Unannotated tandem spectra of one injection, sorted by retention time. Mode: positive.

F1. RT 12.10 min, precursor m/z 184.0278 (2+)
Ion m/z = 56.0504,60.0816,71.0737,78.0617,78.0725,78.0859,78.0908,86.0971,98.9846,104.1076,121.9688,121.9912,121.9995,122.0166,125.0000
abundance = 2,22,18,3,2,3,2,100,31,4,4,5,2,2,63

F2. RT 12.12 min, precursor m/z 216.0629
Ion m/z = 62.0608,78.0495,78.0569,78.0613,78.0671,78.0687,78.0734,78.0829,78.0887,78.0976,98.9846,121.9663,121.9815,121.9900,122.0084,122.0196,122.0368,210.0123
abundance = 50,30,19,50,25,28,59,41,46,25,26,50,32,100,47,44,21,89

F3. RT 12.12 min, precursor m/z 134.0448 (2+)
Ion m/z = 74.0245,78.0500,78.0600,78.0653,78.0704,78.0755,78.0831,78.0884,78.0949,88.0399,121.9459,121.9645,121.9753,121.9852,121.9955,122.0093,122.0204,122.0339
abundance = 100,10,12,13,8,20,10,16,11,58,11,19,9,10,19,21,10,9

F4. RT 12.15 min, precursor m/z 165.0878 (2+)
Ion m/z = 54.2103,78.0501,78.0587,78.0643,78.0736,78.0846,78.0968,88.0608,89.0686,100.0563,102.0722,118.0794,121.9656,121.9833,121.9943,122.0062,122.0171,165.0881
abundance = 4,5,7,10,12,14,8,5,13,11,5,100,12,7,13,7,8,23

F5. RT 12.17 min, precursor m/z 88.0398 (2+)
Ion m/z = 57.6725,70.0295,70.0659,78.0502,78.0555,78.0648,78.0701,78.0741,78.0796,78.0825,78.0871,78.0942,78.0994,82.1413,88.0400,93.7870,93.7936,108.2884
abundance = 6,17,16,8,9,28,14,23,11,17,27,10,16,6,100,6,6,9

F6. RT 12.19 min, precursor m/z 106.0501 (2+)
Ion m/z = 60.0452,64.9279,78.0605,78.0663,78.0754,78.0865,78.0980,88.0400,106.0504,121.9702,121.9879,121.9986,122.0106
abundance = 100,4,2,3,5,5,3,13,3,5,4,2,4

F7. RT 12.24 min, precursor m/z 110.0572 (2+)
Ion m/z = 63.0489,78.0640,78.0721,78.0779,78.0832,78.0885,78.0988,83.0611,92.0470,93.0458,121.9498,121.9654,121.9763,121.9842,121.9917,122.0043,122.0147,122.0238
abundance = 100,17,7,12,5,16,6,8,16,7,6,7,8,5,23,6,16,5

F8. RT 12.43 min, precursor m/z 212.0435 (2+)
Ion m/z = 58.0660,59.0499,72.0815,78.0853,88.0762,90.0919,114.0663,121.9689,122.0027,123.0113,168.0688
abundance = 84,16,79,13,25,100,12,17,14,90,42

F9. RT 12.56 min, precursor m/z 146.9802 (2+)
Ion m/z = 64.9281,78.0587,78.0654,78.0702,78.0769,78.0808,78.0852,78.0909,78.0994,108.8853,108.9009,108.9107,121.9651,121.9774,121.9885,121.9992,122.0160,123.9646
abundance = 44,13,27,14,25,11,29,14,13,9,12,8,23,19,26,29,39,100

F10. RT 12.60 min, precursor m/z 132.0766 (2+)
Ion m/z = 78.0538,78.0675,78.0756,78.0820,78.0876,78.0980,90.0559,93.7880,107.9006,121.9503,121.9668,121.9775,121.9946,122.0051,122.0165,122.0370,125.8556,132.0776
abundance = 20,40,70,25,65,20,41,17,23,14,22,39,100,16,61,17,26,20

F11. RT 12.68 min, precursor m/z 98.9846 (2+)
Ion m/z = 67.9212,76.2798,78.0495,78.0584,78.0646,78.0686,78.0749,78.0786,78.0824,78.0876,78.0948,82.0293,93.7841,94.2316,98.9847,108.7112,108.7235,116.9950
abundance = 1,1,1,3,3,2,3,2,3,2,3,1,1,1,100,1,1,6

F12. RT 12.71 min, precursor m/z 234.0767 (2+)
Ion m/z = 78.0639,78.0693,78.0742,78.0795,78.0875,78.0996,112.0736,121.9573,121.9758,121.9946,122.0023,122.0096,122.0205,126.2575,144.9930,163.0035,213.6419,234.0770
abundance = 19,7,13,10,30,10,21,7,25,45,7,9,18,10,100,7,16,88

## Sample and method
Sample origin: Mus musculus
Instrument: Thermo Q Exactive HF hybrid Orbitrap
Treatment: DON (6-diazo-5-oxo-L-norleucine)
Material: cultured cells
Sample: chromatography: HILIC; SeQuant ZIC- pHILIC (150 x 2.1mm, 5um)
Study: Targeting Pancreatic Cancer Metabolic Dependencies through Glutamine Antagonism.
